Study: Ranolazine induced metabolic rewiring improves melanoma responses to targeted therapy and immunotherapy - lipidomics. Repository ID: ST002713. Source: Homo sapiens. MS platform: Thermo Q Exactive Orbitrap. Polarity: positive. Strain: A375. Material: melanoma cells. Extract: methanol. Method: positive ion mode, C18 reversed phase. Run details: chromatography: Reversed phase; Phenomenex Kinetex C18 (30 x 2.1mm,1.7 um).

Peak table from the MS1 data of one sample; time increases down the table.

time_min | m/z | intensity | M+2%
2.96 | 1470.0823 | 2.7e5 | -
2.96 | 970.7173 | 2.4e5 | -
2.96 | 831.6772 | 1.8e5 | -
2.96 | 876.6542 | 1.4e5 | -
2.96 | 861.7028 | 1.3e5 | -
2.98 | 789.2331 | 1.8e5 | -
2.98 | 361.2736 | 1.7e5 | -
2.98 | 654.6496 | 1.7e5 | -
2.98 | 826.5678 | 1.6e5 | -
2.98 | 784.6183 | 1.5e5 | -
2.98 | 888.6487 | 9.8e4 | -
3.00 | 756.6349 | 3.2e5 | -
3.00 | 559.5149 | 2.4e5 | -
3.00 | 862.2507 | 2.2e5 | -
3.00 | 1496.0954 | 1.9e5 | -
3.00 | 931.7460 | 1.0e5 | -
3.02 | 523.4723 | 3.1e5 | -
3.02 | 1448.1003 | 1.6e5 | -
3.02 | 860.6810 | 1.5e5 | -
3.04 | 890.6647 | 2.0e5 | -
3.04 | 550.6292 | 1.8e5 | -
3.04 | 854.6702 | 1.6e5 | -
3.06 | 835.6669 | 2.9e5 | -
3.06 | 797.6675 | 2.6e5 | -
3.06 | 589.5547 | 1.1e5 | -
3.06 | 200.0596 | 8.6e4 | -
3.08 | 282.2790 | 2.5e5 | -
3.08 | 598.5415 | 2.2e5 | -
3.08 | 960.7332 | 2.2e5 | -
3.08 | 874.6972 | 2.2e5 | -
3.08 | 638.6563 | 1.5e5 | -
3.08 | 475.3021 | 8.9e4 | -
3.10 | 806.6479 | 3.1e5 | -
3.10 | 892.6788 | 3.0e5 | -
3.10 | 636.5570 | 2.1e5 | -
3.10 | 624.5572 | 1.8e5 | -
3.10 | 624.2363 | 1.4e5 | -
3.10 | 461.2870 | 1.3e5 | -
3.12 | 850.6307 | 3.1e5 | -
3.12 | 285.2425 | 1.9e5 | -
3.12 | 311.2582 | 1.7e5 | -
3.12 | 449.3378 | 9.0e4 | -
3.14 | 826.6681 | 2.5e5 | -
3.16 | 784.6235 | 2.6e5 | -
3.16 | 565.5210 | 2.3e5 | -
3.16 | 1390.9773 | 2.0e5 | -
3.16 | 842.7202 | 1.9e5 | -
3.16 | 435.2707 | 7.5e4 | -
3.18 | 547.4730 | 3.1e5 | -
3.18 | 894.6946 | 3.0e5 | -
3.18 | 878.6995 | 2.6e5 | -
3.18 | 680.7033 | 2.6e5 | -
3.18 | 838.7162 | 2.5e5 | -
3.18 | 822.6743 | 2.4e5 | -
3.18 | 804.6393 | 2.1e5 | -
3.18 | 918.6949 | 2.0e5 | -
3.18 | 870.7494 | 1.8e5 | -
3.18 | 876.6478 | 1.5e5 | -
3.21 | 599.5041 | 3.3e5 | -
3.21 | 852.6471 | 3.3e5 | -
3.21 | 896.7104 | 2.6e5 | -
3.21 | 1469.0241 | 2.1e5 | -
3.21 | 1392.9900 | 1.8e5 | -
3.21 | 645.5438 | 1.5e5 | -
3.23 | 1401.9804 | 3.4e5 | -
3.23 | 804.6832 | 3.1e5 | -
3.23 | 832.2411 | 3.0e5 | -
3.23 | 828.6860 | 2.7e5 | -
3.23 | 786.6370 | 2.4e5 | -
3.23 | 670.6108 | 2.3e5 | -
3.23 | 735.7352 | 1.8e5 | -
3.23 | 854.6986 | 1.6e5 | -
3.23 | 274.1652 | 1.0e5 | -
3.23 | 292.1758 | 8.2e4 | -
3.25 | 1403.9942 | 2.5e5 | -
3.25 | 589.5200 | 2.4e5 | -
3.25 | 856.7156 | 1.7e5 | -
3.27 | 1456.0251 | 2.5e5 | 51
3.27 | 662.6453 | 2.4e5 | -
3.27 | 922.7255 | 1.6e5 | -
3.27 | 1451.9905 | 1.2e5 | -
3.27 | 706.7455 | 7.3e4 | -
3.29 | 1406.0097 | 3.2e5 | -
3.29 | 1461.0522 | 2.0e5 | -
3.29 | 369.3371 | 1.6e5 | -
3.29 | 1435.0376 | 1.4e5 | -
3.31 | 591.5359 | 2.1e5 | -
3.31 | 832.7134 | 1.3e5 | -
3.31 | 147.1575 | 7.3e4 | -
3.33 | 874.7225 | 3.3e5 | -
3.33 | 269.2269 | 2.3e5 | -
3.33 | 664.6610 | 2.3e5 | -
3.33 | 646.6509 | 1.2e5 | -
3.33 | 858.7317 | 8.3e4 | -
3.38 | 636.6662 | 1.5e5 | -
3.40 | 969.8371 | 2.1e5 | -
3.40 | 866.7815 | 4.8e4 | -
3.40 | 272.1498 | 4.1e4 | -
3.40 | 257.2116 | 4.1e4 | -
3.40 | 234.1493 | 4.0e4 | -
